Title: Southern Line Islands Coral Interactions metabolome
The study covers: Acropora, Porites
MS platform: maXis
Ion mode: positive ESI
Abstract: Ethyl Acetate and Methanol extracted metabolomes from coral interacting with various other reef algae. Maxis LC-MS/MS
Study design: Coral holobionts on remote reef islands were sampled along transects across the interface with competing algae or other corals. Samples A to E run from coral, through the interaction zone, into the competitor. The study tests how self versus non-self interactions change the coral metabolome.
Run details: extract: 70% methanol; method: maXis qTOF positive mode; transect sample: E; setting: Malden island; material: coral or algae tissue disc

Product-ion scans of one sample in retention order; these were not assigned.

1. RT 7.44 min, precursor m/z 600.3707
101.865:13;104.106:19;123.045:13;132.091:13;161.081:11;171.114:12;177.001:13;209.121:11;224.070:12;232.969:11;243.080:12;275.316:12;276.913:11;277.165:12;294.937:11;299.163:73;300.164:22;309.202:15;321.175:30;323.137:11;325.177:100;326.178:28;327.235:12;349.329:11;361.319:12;379.152:11;451.256:19;473.302:57;486.193:11;494.257:12;508.469:11;510.814:14;515.259:12;532.368:25;543.372:12;566.318:11

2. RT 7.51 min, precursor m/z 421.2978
107.089:38;117.067:29;122.095:30;131.000:26;147.083:28;148.987:30;149.125:31;161.005:43;162.952:40;165.088:33;202.050:35;208.124:38;219.098:33;226.154:35;244.889:38;255.110:29;264.823:32;271.164:28;279.053:28;281.089:29;299.162:32;300.189:27;309.119:48;310.140:33;331.219:38;337.197:28;351.176:35;364.222:28;375.151:28;385.253:32;387.263:28;403.280:100;404.279:38;405.354:33;419.276:67;419.310:56

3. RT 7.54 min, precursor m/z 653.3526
123.040:33;133.106:34;141.092:34;147.045:29;173.059:35;191.068:34;222.149:28;300.914:33;302.888:34;325.176:64;326.175:55;335.201:31;343.177:32;348.169:32;349.172:75;349.235:31;350.183:48;353.211:100;357.199:40;426.262:32;439.120:33;477.185:38;489.304:33;549.182:66;554.587:28;565.173:30;575.311:39;577.184:28;578.710:28;581.207:38;592.207:50;593.178:34;593.331:35;609.343:29;616.318:29;651.340:40

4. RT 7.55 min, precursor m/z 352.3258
93.069:48;95.090:52;105.000:48;107.083:100;107.099:54;109.098:49;114.093:43;114.937:59;116.062:42;121.100:92;122.099:37;123.082:51;123.116:51;125.053:59;127.051:41;129.130:46;131.089:47;133.102:45;137.097:63;141.068:52;142.155:39;151.108:35;158.068:52;158.905:46;159.968:49;161.096:35;166.105:43;175.144:38;189.029:40;192.877:34;206.127:41;225.179:40;257.896:47;273.117:70;281.109:38;297.197:52

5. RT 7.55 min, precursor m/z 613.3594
97.064:16;179.011:18;189.005:15;213.162:16;223.111:17;235.012:16;235.155:17;238.193:17;274.184:15;286.005:14;309.170:26;309.195:15;311.160:83;311.198:19;312.162:22;313.106:14;319.199:14;323.090:15;323.148:16;325.175:100;326.178:22;333.134:15;340.094:15;345.130:15;347.252:15;361.145:14;385.667:15;391.210:14;405.158:17;416.237:15;424.657:14;443.058:19;465.154:18;465.983:18;549.177:24;549.219:14

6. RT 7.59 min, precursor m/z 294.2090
91.056:32;95.975:40;103.061:36;105.070:45;111.082:30;115.057:42;117.068:45;118.069:35;118.918:30;128.062:35;128.985:36;129.067:42;130.078:34;139.005:28;141.080:40;146.100:58;146.994:35;149.043:34;158.920:35;159.081:35;163.156:37;166.062:38;179.069:32;183.060:43;186.917:35;190.035:34;197.009:39;207.174:44;224.898:28;247.099:43;247.193:46;255.105:100;256.115:27;273.115:63;274.112:31;286.130:38

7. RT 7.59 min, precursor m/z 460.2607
105.072:50;121.101:52;123.084:51;128.987:60;131.077:50;147.115:51;150.106:60;152.975:49;157.096:50;171.111:100;180.027:57;205.025:90;219.012:90;223.060:53;225.197:56;226.139:67;230.110:66;245.138:53;266.101:59;296.816:51;298.086:50;309.125:88;309.157:72;309.667:49;318.683:50;325.176:76;327.091:56;327.311:54;333.181:51;342.146:57;359.147:57;371.157:73;405.159:90;407.215:51;431.171:61;432.180:56

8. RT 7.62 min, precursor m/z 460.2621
105.068:49;128.987:45;145.102:49;158.108:48;175.075:41;188.783:48;189.081:41;207.110:44;207.174:45;219.018:40;235.051:41;235.124:41;237.029:43;247.109:49;249.105:41;283.148:41;291.154:47;297.093:42;315.119:47;320.181:55;320.897:52;321.232:40;322.168:48;325.172:68;326.183:100;350.117:47;363.299:43;374.323:45;383.231:55;383.988:48;406.259:53;411.128:41;415.178:41;439.967:43;450.250:58;457.334:42

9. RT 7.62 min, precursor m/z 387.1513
98.981:35;128.006:37;130.077:25;136.080:35;137.134:32;141.040:43;143.089:29;144.091:25;147.001:35;155.085:30;165.004:29;172.983:27;174.988:100;175.070:29;195.025:26;203.109:29;214.920:31;216.056:30;218.124:24;231.028:29;233.145:31;233.187:28;242.965:30;249.043:25;251.120:28;253.089:28;268.320:27;270.083:26;282.910:35;294.304:26;308.326:29;310.872:24;335.153:29;341.199:38;371.175:28;375.189:29

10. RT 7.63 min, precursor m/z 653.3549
137.064:15;158.078:16;167.112:17;168.983:18;203.138:16;221.159:14;241.107:15;249.172:14;265.176:15;281.135:14;299.156:14;317.980:22;321.265:16;323.154:15;325.175:100;326.184:25;327.174:15;329.186:16;342.186:17;347.104:16;348.193:14;349.176:36;350.859:15;351.133:30;352.128:16;353.247:14;360.199:15;363.186:14;367.180:14;374.300:22;375.194:24;417.859:15;454.166:16;524.379:15;575.321:14;636.338:26

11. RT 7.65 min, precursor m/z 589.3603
111.009:4;143.130:4;160.102:3;166.085:3;197.132:4;204.100:3;221.079:3;223.200:3;230.989:4;246.149:3;251.164:3;286.089:4;286.308:22;287.160:40;287.314:6;289.163:7;325.177:100;326.179:22;327.191:4;333.134:3;341.181:4;360.891:3;361.220:5;374.204:3;381.205:3;383.454:4;406.007:4;407.746:5;436.908:4;499.198:4;528.952:3;543.255:4;564.804:3;586.358:4;587.241:7;587.370:4

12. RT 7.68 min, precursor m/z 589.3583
123.040:7;133.090:8;157.099:10;170.058:8;177.910:6;182.076:7;195.854:10;197.121:6;215.992:7;216.926:7;241.265:7;254.027:7;268.300:6;269.214:7;286.309:34;287.164:34;287.201:8;287.318:9;288.311:6;289.213:8;290.171:8;291.235:17;313.669:6;323.180:7;324.979:7;325.175:100;326.177:48;327.183:13;342.154:7;388.860:7;484.224:7;502.379:7;529.281:6;545.373:7;581.323:7;587.234:9

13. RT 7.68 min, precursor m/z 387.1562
91.056:42;123.042:40;128.986:100;137.134:53;140.983:51;144.089:41;145.104:55;146.893:52;146.999:98;149.018:53;166.098:40;172.962:36;173.051:51;175.000:58;183.063:41;187.124:37;204.038:47;235.128:39;254.246:59;258.177:57;279.190:58;284.859:41;285.121:36;299.132:42;309.268:40;323.158:51;324.122:41;328.241:41;331.023:39;341.179:42;341.202:96;343.081:47;347.197:36;355.084:46;359.188:45;385.249:40

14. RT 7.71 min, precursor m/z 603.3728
71.099:5;125.095:5;137.097:6;151.076:6;167.110:6;196.130:4;197.135:5;219.128:5;226.130:5;233.130:6;236.170:5;238.174:5;247.172:5;255.183:5;259.141:4;287.323:5;291.124:8;298.345:9;299.168:8;299.345:5;300.164:9;301.140:11;301.174:13;301.209:5;302.197:8;303.179:5;304.231:5;305.169:10;325.177:100;326.180:35;382.142:6;410.298:5;415.325:5;429.325:5;479.332:5;545.397:5

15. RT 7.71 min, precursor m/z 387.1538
100.024:28;115.056:27;117.071:23;119.085:19;128.994:23;131.087:22;136.080:19;137.097:32;141.068:22;142.075:21;143.087:52;143.104:23;146.996:24;172.967:19;175.993:24;190.980:27;203.110:19;203.990:22;213.005:25;217.149:19;224.905:20;226.253:26;226.939:22;237.122:19;240.086:28;244.065:23;261.093:21;261.141:19;283.158:19;308.883:19;312.328:26;319.192:25;324.172:19;326.297:22;329.165:23;341.180:100

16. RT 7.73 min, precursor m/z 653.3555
106.061:41;109.094:41;123.080:50;149.128:41;181.123:75;197.126:36;235.137:54;251.114:50;255.154:49;293.175:49;325.176:87;325.215:41;326.170:70;348.217:57;349.178:100;349.233:36;349.275:45;350.177:40;350.229:37;355.228:80;371.206:36;374.295:39;393.240:39;427.215:39;471.126:41;522.662:45;558.295:39;568.196:49;575.305:45;576.323:39;581.255:45;595.317:45;615.231:44;635.332:60;650.423:46;651.236:39

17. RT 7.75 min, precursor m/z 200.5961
78.057:34;94.042:46;103.056:43;105.074:51;106.990:38;115.058:38;116.975:37;117.068:100;119.085:38;130.020:46;131.085:51;140.964:44;141.089:48;142.072:38;142.958:45;143.085:33;146.991:36;148.062:33;148.986:44;155.087:31;157.101:60;159.121:53;160.961:30;167.063:55;173.093:34;174.115:34;174.973:38;175.031:34;175.128:38;176.979:37;183.073:29;184.084:37;185.131:40;189.034:46;193.045:50;198.114:52

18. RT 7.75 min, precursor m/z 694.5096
123.122:11;152.105:11;160.190:14;213.155:12;231.113:9;233.102:10;241.147:9;250.171:10;253.158:10;262.176:47;263.181:10;265.082:11;266.952:9;275.071:9;286.319:10;288.914:10;303.196:10;314.981:10;324.196:9;325.176:35;326.175:19;337.214:13;364.195:10;390.202:9;390.300:10;391.247:32;392.247:17;392.314:100;393.264:9;393.318:16;439.232:9;462.966:10;518.366:11;533.483:10;547.219:11;655.220:10

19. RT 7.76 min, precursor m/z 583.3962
165.050:24;179.144:20;179.184:16;187.127:24;209.161:18;215.121:17;236.096:27;237.204:19;244.936:20;249.149:17;265.179:18;279.119:17;279.198:18;280.191:16;281.097:16;281.126:26;281.176:18;309.187:18;325.180:100;326.177:34;327.176:15;328.724:19;338.191:20;364.203:16;379.109:18;387.142:15;403.248:18;443.238:24;444.126:19;445.125:16;468.947:19;469.184:16;480.329:15;545.405:16;580.425:21;583.391:79

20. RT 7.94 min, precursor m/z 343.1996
93.074:61;95.055:62;97.966:40;105.068:37;107.081:43;110.973:100;111.044:46;111.988:40;119.016:44;121.101:81;129.066:54;137.097:49;143.085:43;145.101:56;164.011:39;175.112:40;178.141:46;183.054:52;185.012:51;191.010:43;195.028:51;195.078:48;198.044:41;201.086:49;220.136:53;224.153:43;241.098:49;285.154:43;288.156:51;295.186:40;297.128:40;297.183:42;297.217:44;327.221:58;340.362:46;343.200:76

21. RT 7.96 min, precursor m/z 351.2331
93.072:32;98.062:35;98.987:33;105.072:26;111.078:33;114.044:35;121.100:34;123.075:28;124.093:33;133.104:33;134.098:29;167.141:26;169.107:28;179.072:35;179.147:100;180.152:35;181.051:40;181.096:31;189.002:30;193.156:39;195.181:30;201.159:30;217.011:26;217.111:28;233.093:30;233.187:24;247.137:35;257.155:23;291.161:32;293.208:31;294.106:28;313.746:27;328.158:27;349.226:28;349.274:24;349.354:26

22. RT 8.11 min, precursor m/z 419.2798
104.917:39;123.038:28;137.097:34;149.132:44;151.073:28;162.102:28;169.086:47;170.996:38;181.037:41;188.113:31;193.083:36;198.086:35;220.104:33;230.242:27;233.078:28;233.151:33;257.107:34;258.145:35;274.339:32;282.114:42;290.204:32;304.209:29;305.186:33;308.291:30;316.307:28;321.250:33;333.134:31;339.228:37;363.239:28;401.280:28;402.302:34;416.432:29;417.183:43;417.220:28;417.267:50;419.283:100

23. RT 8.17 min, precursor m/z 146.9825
104.959:40;106.065:50;109.130:6;121.963:37;123.965:40;132.063:68;133.074:81;133.960:100

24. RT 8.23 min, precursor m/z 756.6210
101.095:37;139.900:31;175.138:33;196.099:31;267.053:31;291.161:37;295.151:35;304.206:49;364.157:31;374.276:37;375.252:49;376.323:100;377.340:35;377.402:31;378.222:35;378.315:31;379.271:43;403.168:63;403.212:32;403.286:76;403.313:69;404.284:36;404.319:39;405.225:31;408.276:37;417.285:33;420.205:32;433.263:31;437.194:35;444.265:41;516.736:36;550.165:35;561.403:31;577.723:33;628.771:31;753.538:34

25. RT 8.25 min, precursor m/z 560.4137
88.962:63;139.017:53;143.998:47;161.100:57;173.080:45;221.947:66;233.078:51;235.097:47;235.121:46;242.264:46;263.125:57;270.286:47;286.309:52;287.231:53;303.228:47;310.911:59;327.174:49;331.099:45;345.266:48;357.232:51;359.255:45;377.185:47;405.333:54;421.250:76;428.022:46;435.212:59;444.311:62;462.375:48;471.411:53;501.333:69;502.319:89;502.343:100;503.336:49;545.289:46;557.408:46;558.519:51

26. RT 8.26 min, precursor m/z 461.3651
163.148:30;178.997:28;183.097:33;197.121:29;205.079:34;206.988:32;219.136:33;225.053:36;225.074:36;234.082:32;237.143:28;245.070:30;248.176:29;258.202:36;259.169:29;292.238:27;299.224:29;320.184:27;334.275:32;363.273:32;371.171:30;373.340:27;387.142:32;395.797:29;398.355:33;401.173:35;401.268:39;405.181:29;413.205:29;417.346:43;419.736:33;443.250:28;459.231:47;459.340:33;459.448:36;461.362:100

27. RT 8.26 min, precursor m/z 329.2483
92.867:8;93.070:53;107.087:65;109.098:83;110.100:55;111.971:67;112.990:52;119.086:87;120.093:72;133.065:67;137.094:37;140.110:20;148.031:28;152.012:53;173.127:18;183.103:35;190.128:58;223.867:80;228.759:68;239.161:53;245.893:83;248.227:100;248.898:73;265.173:72;268.205:83;286.318:65;295.931:32;299.186:58;313.175:88;315.688:55;319.263:15;327.365:73

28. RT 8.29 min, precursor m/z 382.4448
64.015:20;98.987:15;109.100:32;122.108:17;124.075:16;140.152:18;145.108:23;149.128:16;155.102:19;157.086:19;158.203:21;169.089:18;173.009:18;187.140:18;191.115:20;193.073:17;197.165:21;209.078:16;237.183:22;238.214:16;241.123:16;255.119:16;267.235:17;273.259:16;297.100:17;320.156:16;326.167:17;329.251:16;337.197:16;340.674:18;343.409:21;343.723:18;345.200:17;366.112:17;380.294:17;382.441:100

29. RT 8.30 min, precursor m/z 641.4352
112.003:84;115.078:64;123.117:90;124.082:69;173.132:76;192.134:67;206.153:63;209.084:79;224.096:78;239.124:70;242.075:79;250.159:76;251.123:72;255.072:61;267.121:69;269.145:75;274.164:78;279.819:79;286.305:100;290.174:70;322.156:73;325.178:58;335.733:66;340.153:60;371.268:66;373.215:64;415.202:63;427.318:67;473.834:67;477.259:64;486.267:64;512.348:73;591.884:67;598.400:60;598.999:63;615.399:64

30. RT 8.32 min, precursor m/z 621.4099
97.011:17;108.090:22;109.098:17;137.063:25;152.154:22;219.127:18;235.115:20;275.111:18;281.172:19;285.198:21;294.137:18;305.138:27;305.210:17;307.110:20;307.148:21;309.134:19;323.230:19;329.215:20;336.233:20;340.292:19;345.204:20;351.664:22;353.157:19;361.303:19;375.317:20;429.242:18;466.304:24;481.285:19;503.356:22;530.170:21;532.220:24;553.238:20;560.475:19;563.330:30;619.259:20;621.403:100

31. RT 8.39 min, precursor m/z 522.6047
99.041:12;109.104:16;133.077:12;137.081:13;137.134:11;149.133:12;151.144:17;152.076:13;167.071:11;181.083:16;185.134:13;193.079:12;196.083:17;203.109:15;231.059:11;237.113:15;243.133:13;247.801:14;255.164:11;262.916:11;279.120:14;280.165:12;293.172:18;301.207:13;303.173:12;333.083:17;345.278:12;431.385:12;457.314:13;465.231:12;489.366:13;503.209:12;519.306:12;520.299:20;520.351:12;522.597:100

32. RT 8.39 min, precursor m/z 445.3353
135.058:62;138.136:62;139.040:62;140.058:70;149.133:52;158.958:76;173.075:70;189.128:49;199.100:75;237.146:75;245.076:51;261.076:59;281.196:55;293.138:66;295.203:61;301.169:58;333.171:56;342.193:55;364.314:59;371.195:58;371.257:72;377.236:72;384.223:63;385.265:52;385.300:55;387.205:58;387.315:76;388.279:59;400.261:61;403.273:56;413.254:62;429.391:61;440.302:51;443.249:100;443.304:55;443.341:61

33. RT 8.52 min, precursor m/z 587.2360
132.982:4;143.087:4;194.162:4;207.089:4;209.029:5;249.184:7;250.178:5;253.105:4;270.280:6;278.169:5;284.295:8;319.160:5;335.121:4;335.303:4;340.359:5;348.191:4;354.863:5;388.189:5;405.304:5;407.228:5;483.215:5;483.244:4;484.221:6;491.314:4;501.224:5;509.178:4;511.217:13;514.229:4;527.215:10;530.363:5;541.235:5;543.240:16;559.241:7;585.398:7;585.470:6;587.229:100

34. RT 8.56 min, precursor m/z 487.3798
115.052:30;121.061:30;121.098:40;123.040:29;150.036:47;150.131:38;179.067:38;185.153:30;191.151:45;198.067:39;199.099:29;209.084:31;223.084:29;233.121:45;235.126:43;246.143:37;246.187:30;251.123:37;267.135:36;279.223:30;289.181:32;304.123:34;317.183:32;321.094:30;331.215:31;365.332:38;383.341:31;400.237:39;401.319:34;420.312:31;427.261:31;429.316:31;431.249:45;484.886:37;485.287:76;485.364:100

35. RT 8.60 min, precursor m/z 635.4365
141.089:10;153.052:10;163.059:9;179.072:13;185.144:11;197.076:9;213.027:13;221.017:11;221.088:10;226.950:17;229.111:10;247.165:9;249.149:13;251.130:10;264.124:10;273.150:12;281.132:9;301.891:9;309.246:9;327.138:9;329.002:11;329.206:100;330.214:10;343.176:9;348.945:12;354.870:10;364.218:9;403.324:12;481.267:9;499.300:10;500.858:10;556.791:12;575.120:11;632.473:11;633.389:12;633.436:10

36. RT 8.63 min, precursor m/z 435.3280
110.100:50;123.111:53;125.095:49;139.078:49;149.021:73;149.060:63;155.110:79;165.094:69;175.141:50;203.104:53;225.042:67;232.914:49;237.159:55;251.117:55;263.164:56;275.957:56;285.181:49;294.161:55;295.155:49;305.176:49;306.254:59;309.149:50;319.188:68;319.263:65;329.204:51;345.230:54;358.306:67;375.256:62;382.255:51;388.291:54;390.199:58;392.230:58;417.290:72;433.206:50;433.287:76;433.370:100

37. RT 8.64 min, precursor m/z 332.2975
109.100:61;113.058:42;123.080:44;132.987:85;137.134:100;139.003:66;150.087:66;183.117:63;196.091:19;197.107:50;201.055:34;201.123:60;201.781:10;205.114:55;207.011:10;218.057:52;242.280:64;251.124:40;273.124:53;274.112:73;277.172:8;330.311:45

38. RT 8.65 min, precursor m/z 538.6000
109.119:23;123.040:21;129.057:24;145.104:26;163.075:20;198.221:24;205.094:24;217.193:23;233.158:20;250.191:23;251.136:23;259.196:22;265.141:25;266.228:24;269.299:20;273.223:23;282.321:23;286.309:31;288.319:23;311.098:20;326.311:22;346.337:21;349.262:24;359.219:23;385.293:28;417.250:22;445.353:23;451.486:22;464.378:20;495.274:29;497.284:24;504.313:21;520.314:21;536.574:79;536.610:45;538.599:100

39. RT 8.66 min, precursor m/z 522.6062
113.008:63;117.096:47;137.128:82;174.069:54;219.175:47;223.141:52;225.167:52;229.190:52;233.151:46;239.158:51;251.158:45;263.126:45;265.154:54;281.139:57;293.165:63;295.166:46;313.218:54;315.225:51;319.192:52;330.260:47;331.176:49;338.218:54;345.141:51;346.178:49;359.252:49;414.372:57;425.184:47;435.317:57;439.317:51;479.270:74;481.046:48;481.235:100;491.328:59;503.338:53;519.419:47;520.413:47

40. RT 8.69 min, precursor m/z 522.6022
97.101:13;108.088:12;123.080:13;123.111:15;125.100:14;133.093:15;139.118:12;151.142:14;153.160:14;169.151:13;190.084:13;190.939:13;195.061:12;219.107:11;221.112:12;245.223:12;250.011:11;273.183:12;277.125:13;279.190:14;323.144:17;345.174:13;347.348:13;369.693:19;387.318:12;417.334:14;425.194:12;431.352:14;463.305:15;481.239:54;482.146:19;482.257:12;489.423:12;519.355:24;520.363:19;522.595:100
